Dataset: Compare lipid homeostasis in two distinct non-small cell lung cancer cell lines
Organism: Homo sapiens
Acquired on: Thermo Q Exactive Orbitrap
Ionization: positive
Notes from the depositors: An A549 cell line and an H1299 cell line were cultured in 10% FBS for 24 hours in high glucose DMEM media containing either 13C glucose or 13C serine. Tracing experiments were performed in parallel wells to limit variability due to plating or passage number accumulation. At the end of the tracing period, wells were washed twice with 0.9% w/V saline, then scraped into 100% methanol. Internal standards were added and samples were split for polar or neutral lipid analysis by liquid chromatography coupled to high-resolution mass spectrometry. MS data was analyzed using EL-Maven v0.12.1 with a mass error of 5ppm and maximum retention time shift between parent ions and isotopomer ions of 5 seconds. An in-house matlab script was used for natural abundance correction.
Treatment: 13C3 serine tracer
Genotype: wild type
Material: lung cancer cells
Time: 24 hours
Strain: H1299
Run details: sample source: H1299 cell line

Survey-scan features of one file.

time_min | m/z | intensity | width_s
16.56 | 676.660 | 6.3e5 | 7
16.56 | 660.656 | 6.1e5 | 7
16.56 | 677.663 | 5.4e5 | 7
16.56 | 619.615 | 3.9e5 | 11
16.56 | 899.870 | 3.1e5 | 28
16.56 | 894.853 | 3.1e5 | 30
16.56 | 811.758 | 2.3e5 | 19
16.57 | 605.548 | 1.3e6 | 6
16.57 | 656.582 | 1.1e6 | 12
16.57 | 658.649 | 5.5e5 | 6
16.57 | 843.731 | 5.2e5 | 10
16.57 | 659.653 | 4.4e5 | 7
16.57 | 898.866 | 2.7e5 | 30
16.57 | 700.649 | 2.1e5 | 7
16.57 | 699.649 | 1.8e5 | 18
16.57 | 889.837 | 9.0e5 | 31
16.57 | 891.843 | 6.3e5 | 30
16.57 | 880.806 | 5.1e5 | 32
16.57 | 883.816 | 5.0e5 | 31
16.57 | 1395.932 | 2.9e5 | 11
16.57 | 853.649 | 2.8e5 | 8
16.57 | 838.823 | 1.9e5 | 33
16.58 | 855.655 | 1.9e5 | 7
16.58 | 746.681 | 1.5e5 | 21
16.58 | 874.628 | 1.4e5 | 6
16.61 | 856.716 | 9.2e5 | 11
16.61 | 833.674 | 9.2e5 | 8
16.61 | 890.840 | 5.0e5 | 31
16.61 | 852.646 | 4.4e5 | 8
16.61 | 893.851 | 4.1e5 | 27
16.61 | 854.652 | 4.1e5 | 8
16.61 | 892.848 | 3.4e5 | 27
16.62 | 888.833 | 6.5e5 | 32
16.62 | 903.883 | 2.0e5 | 27
16.63 | 895.857 | 3.5e5 | 32
16.63 | 676.624 | 3.0e5 | 6
16.63 | 641.587 | 1.5e5 | 7
16.64 | 659.597 | 1.2e6 | 7
16.64 | 879.803 | 9.4e5 | 34
16.64 | 885.823 | 8.1e5 | 31
16.64 | 718.634 | 6.8e5 | 9
16.64 | 681.579 | 2.6e5 | 7
16.65 | 887.830 | 9.7e5 | 33
16.65 | 881.810 | 4.0e5 | 33
16.65 | 857.684 | 4.0e5 | 8
16.66 | 858.686 | 5.9e5 | 8
16.68 | 647.558 | 6.6e5 | 7
16.68 | 856.680 | 5.1e5 | 8
16.70 | 609.582 | 7.2e5 | 10
16.70 | 868.677 | 1.9e5 | 11
16.70 | 882.752 | 1.9e5 | 31
16.71 | 951.812 | 3.2e5 | 26
16.72 | 591.571 | 5.3e5 | 9
16.72 | 884.820 | 5.2e5 | 31
16.72 | 610.585 | 3.3e5 | 9
16.72 | 879.742 | 2.1e5 | 54
16.72 | 938.825 | 1.7e5 | 44
16.73 | 886.826 | 6.1e5 | 32
16.73 | 631.564 | 2.4e5 | 11
16.73 | 781.460 | 1.5e5 | 6
16.74 | 920.312 | 3.7e5 | 5
16.74 | 634.651 | 1.9e5 | 7
16.75 | 937.821 | 2.6e5 | 51
16.75 | 1443.929 | 1.5e5 | 9
16.76 | 895.696 | 3.4e5 | 18
16.76 | 1416.992 | 3.1e5 | 10
16.76 | 952.813 | 1.8e5 | 26
16.77 | 1399.966 | 8.2e5 | 9
16.77 | 1421.947 | 5.3e5 | 9
16.77 | 573.488 | 3.7e5 | 9
16.77 | 882.813 | 3.5e5 | 30
16.77 | 949.806 | 1.8e5 | 24
16.77 | 583.566 | 1.4e6 | 6
16.77 | 600.593 | 9.0e5 | 6
16.77 | 605.548 | 7.3e5 | 7
16.78 | 880.716 | 3.9e5 | 9
16.78 | 898.785 | 3.5e5 | 24
16.79 | 647.459 | 1.4e6 | 7
16.79 | 948.802 | 2.6e5 | 25
16.80 | 668.619 | 1.2e6 | 8
16.80 | 901.796 | 2.5e5 | 22
16.81 | 673.574 | 3.4e5 | 9
16.82 | 780.708 | 6.1e5 | 13
16.82 | 894.755 | 2.1e5 | 10
16.83 | 633.582 | 6.4e5 | 9
16.84 | 894.693 | 6.6e5 | 16
16.84 | 676.624 | 5.1e5 | 7
16.84 | 769.711 | 3.0e5 | 18
16.84 | 1078.836 | 2.8e5 | 282
16.84 | 744.650 | 2.2e5 | 11
16.84 | 906.731 | 2.1e5 | 15
16.84 | 704.691 | 2.3e5 | 8
16.86 | 654.667 | 6.3e5 | 6
16.86 | 768.708 | 5.4e5 | 19
16.86 | 653.664 | 4.0e5 | 6
16.87 | 652.661 | 4.1e5 | 7
16.87 | 572.525 | 2.1e5 | 8
16.87 | 882.686 | 1.8e5 | 7
16.89 | 998.758 | 1.6e5 | 11
16.90 | 880.681 | 2.0e5 | 7
16.91 | 920.709 | 1.1e6 | 10
16.91 | 696.687 | 4.0e5 | 8
16.93 | 626.608 | 2.5e5 | 9
16.95 | 922.771 | 3.2e5 | 19
16.95 | 716.619 | 1.6e5 | 10
16.98 | 946.727 | 4.4e5 | 12
16.98 | 806.724 | 5.5e5 | 26
16.98 | 1450.982 | 2.0e5 | 11
16.98 | 844.716 | 1.6e5 | 14
16.99 | 1471.961 | 1.6e5 | 11
17.01 | 1449.975 | 3.3e5 | 12
17.02 | 573.488 | 3.8e5 | 9
17.02 | 699.590 | 2.5e5 | 9
17.02 | 914.855 | 2.4e5 | 33
17.02 | 646.650 | 2.3e5 | 7
17.03 | 601.519 | 4.6e5 | 11
17.03 | 599.504 | 2.3e5 | 10
17.03 | 682.598 | 1.9e5 | 9
17.03 | 635.598 | 1.7e5 | 15
17.04 | 694.635 | 1.0e6 | 8
17.04 | 1425.981 | 8.3e5 | 9
17.04 | 1447.963 | 5.8e5 | 9
17.04 | 659.597 | 4.4e5 | 7
17.04 | 1008.896 | 3.0e5 | 57
17.04 | 664.660 | 2.7e5 | 7
17.04 | 978.849 | 2.6e5 | 46
17.04 | 972.743 | 1.7e5 | 10
17.04 | 1469.945 | 1.6e5 | 9
17.04 | 889.788 | 1.5e5 | 9
17.05 | 1443.008 | 3.3e5 | 10
17.05 | 702.640 | 1.8e5 | 8
17.06 | 685.613 | 3.7e5 | 7
17.07 | 974.758 | 8.2e5 | 15
17.08 | 1054.298 | 5.6e5 | 7
17.08 | 847.761 | 2.7e5 | 16
17.09 | 928.835 | 1.7e5 | 34
17.11 | 846.758 | 5.0e5 | 16
17.11 | 1223.936 | 2.1e5 | 281
17.12 | 1009.900 | 2.4e5 | 57
17.12 | 840.797 | 1.8e5 | 16
17.14 | 944.709 | 1.8e5 | 10
17.18 | 1648.449 | 1.7e5 | 22
17.18 | 549.488 | 1.7e5 | 14
17.19 | 948.742 | 6.4e5 | 14
17.21 | 1397.948 | 1.5e5 | 12
17.24 | 1375.966 | 2.2e5 | 12
17.24 | 1647.450 | 1.5e5 | 22
17.25 | 725.694 | 6.2e5 | 18
17.25 | 893.835 | 2.2e5 | 39
17.25 | 1413.981 | 1.5e5 | 10
17.27 | 924.741 | 3.8e5 | 26
17.27 | 1476.999 | 1.7e5 | 9
17.28 | 647.574 | 2.7e5 | 18
17.28 | 1024.774 | 2.2e5 | 10
17.29 | 702.640 | 1.8e5 | 8
17.31 | 1475.992 | 2.1e5 | 14
17.32 | 1453.001 | 4.0e5 | 10
17.32 | 836.771 | 3.4e5 | 26
17.32 | 1473.979 | 2.7e5 | 10
17.32 | 1000.774 | 2.5e5 | 15
17.32 | 599.504 | 2.7e5 | 10
17.34 | 1474.983 | 2.7e5 | 10
17.34 | 1469.024 | 1.7e5 | 11
17.35 | 1451.997 | 4.5e5 | 10
17.35 | 1454.004 | 2.0e5 | 10
17.35 | 720.651 | 1.6e5 | 21
17.37 | 1001.777 | 1.6e5 | 13
17.38 | 890.818 | 5.2e5 | 37
17.38 | 892.832 | 3.7e5 | 39
17.38 | 837.774 | 1.9e5 | 25
17.38 | 856.717 | 1.6e5 | 14
17.39 | 575.504 | 1.2e6 | 12
17.39 | 1401.982 | 9.1e5 | 13
17.39 | 1423.963 | 5.6e5 | 14
17.39 | 773.663 | 4.0e5 | 12
17.39 | 1403.988 | 3.4e5 | 14
17.39 | 1419.008 | 3.3e5 | 13
17.41 | 1402.985 | 7.9e5 | 13
17.41 | 770.714 | 6.0e5 | 12
17.41 | 740.713 | 2.7e5 | 7
17.41 | 774.667 | 2.0e5 | 12
17.41 | 1445.945 | 1.6e5 | 14
17.42 | 886.727 | 3.7e5 | 18
17.42 | 845.743 | 1.9e5 | 29
17.46 | 718.650 | 1.9e5 | 19
17.47 | 844.739 | 3.1e5 | 34
17.48 | 710.702 | 2.0e5 | 10
17.51 | 832.716 | 8.7e5 | 12
17.51 | 721.578 | 5.7e5 | 7
17.51 | 1059.872 | 4.8e5 | 282
17.51 | 925.806 | 2.0e5 | 31
17.52 | 912.743 | 3.7e5 | 13
17.52 | 775.716 | 3.5e5 | 21
17.52 | 1079.839 | 2.5e5 | 291
17.52 | 1298.955 | 1.7e5 | 244
17.54 | 774.713 | 5.2e5 | 27
17.54 | 832.739 | 2.3e5 | 31
17.54 | 1006.881 | 2.1e5 | 55
17.55 | 749.548 | 2.1e5 | 6
17.56 | 727.566 | 8.2e5 | 7
